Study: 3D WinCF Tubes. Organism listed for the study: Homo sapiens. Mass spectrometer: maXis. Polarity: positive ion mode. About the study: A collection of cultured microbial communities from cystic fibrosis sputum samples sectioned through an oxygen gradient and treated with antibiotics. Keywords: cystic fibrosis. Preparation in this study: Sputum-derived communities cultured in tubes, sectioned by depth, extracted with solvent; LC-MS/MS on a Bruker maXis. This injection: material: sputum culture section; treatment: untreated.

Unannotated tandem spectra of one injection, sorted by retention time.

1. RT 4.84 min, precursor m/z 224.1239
strong (>30%): 179.0570
medium (5-30%): 105.0661 125.0309 128.0489 129.0415 130.0381 138.0175 152.0459 154.0515 170.0661 172.9005 180.0552 188.9807 189.1447 197.0809 207.0531
weak (<5%): 93.0652 100.0118 135.0420 144.0442 178.8159 181.0612

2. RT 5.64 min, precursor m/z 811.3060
strong (>30%): 425.1362 426.1405
medium (5-30%): 69.0648 110.0741 184.0695 186.0710 332.8888 358.9761 373.1237 409.1559 410.1619 427.1431 462.8698 492.9251 525.0958 567.7831 677.2179 752.8320
weak (<5%): 122.0593 286.3139 338.0334 452.0789

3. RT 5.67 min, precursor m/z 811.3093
strong (>30%): 425.1353
medium (5-30%): 171.0887 184.0692 190.0399 332.1561 349.0827 374.7454 397.8373 401.2267 403.1961 409.1565 425.1909 426.1387 427.1404 439.2498 468.0027 543.0431 665.2070 669.1915 702.4126 746.9356 808.4097

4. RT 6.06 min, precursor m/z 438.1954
strong (>30%): 303.1177 438.1962
medium (5-30%): 86.0568 105.0621 119.0828 187.0782 261.2497 267.2894 336.2300 354.8410
weak (<5%): 123.1113 140.0757 208.1181 241.0753 243.0950 261.0955 274.1053 324.2372 357.1327 416.2450 431.2666 436.0105

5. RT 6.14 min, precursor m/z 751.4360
strong (>30%): 437.1913 438.1924
medium (5-30%): 337.2341 439.1973
weak (<5%): 111.0374 119.0837 120.0860 129.0482 142.0967 184.0775 214.2506 220.0772 281.1332 334.2059 335.2145 336.2623 337.1596 338.2368 415.2017 439.2535 544.0525 595.1069

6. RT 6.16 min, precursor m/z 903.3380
strong (>30%): 489.1333
medium (5-30%): 171.0808 203.0304 212.0422 289.1661 339.2940 354.6573 380.1909 415.2122 437.1905 486.2256 489.2987 490.1438 491.1273 491.1945 492.1320 492.8317 494.1299 507.1396 670.2151 739.2028 851.5730

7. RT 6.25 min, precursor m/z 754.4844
strong (>30%): 437.1920
medium (5-30%): 101.0665 184.0716 246.8601 265.2689 286.0584 325.2478 341.1584 357.2083 359.2098 365.0062 365.1227 438.1973 438.2679 439.1983 453.9958 463.0967 511.5418 562.3444 574.9250 671.3234 692.3609

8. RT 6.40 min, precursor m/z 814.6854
strong (>30%): 184.0707
medium (5-30%): 154.0616 172.0288 183.7786 184.9743 185.0732 196.8573 202.1083 216.1115 245.9612 327.1684 366.1335 367.2146 385.8910 439.9546 500.2696 523.2705 577.5060 634.5906 641.0670 674.5974 698.9561

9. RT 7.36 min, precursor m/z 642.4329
strong (>30%): 301.1385 364.2806 365.2857
medium (5-30%): 133.0895 134.0897 177.1083 184.0703 222.1317 302.1432 320.2372 326.3058 463.2245 465.2267 640.4146
weak (<5%): 140.0733 206.9468 303.1614 319.2184 341.2313 351.2106 359.7068 407.2058

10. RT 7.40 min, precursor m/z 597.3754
strong (>30%): 133.0809 184.0779 301.1378 319.2216 320.2283 595.3932
medium (5-30%): 89.0526 121.0948 130.0871 177.1084 178.1238 208.0208 279.2273 287.0544 299.1765 319.2852 321.2458 366.7653 386.2935 397.2433 415.2547 485.4639

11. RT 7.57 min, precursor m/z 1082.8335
strong (>30%): 782.5681 783.5707
medium (5-30%): 516.8158 649.4550 721.4892 723.4893 768.5842 771.5300 780.5507 781.5507 782.7053 782.7444 783.7936 784.5789 785.5706
weak (<5%): 147.9888 487.1739 488.1660 605.3116 698.4734 722.5022 774.6971

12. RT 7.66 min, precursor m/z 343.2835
strong (>30%): 240.2648
medium (5-30%): 95.0834 101.0345 116.0514 119.0841 129.0733 133.0949 175.0877 185.1367 197.1120 209.0743 255.2145 264.2649 282.2216 284.2951 296.3056 298.2556 299.2618 308.2899 327.2531 327.3088 341.2588
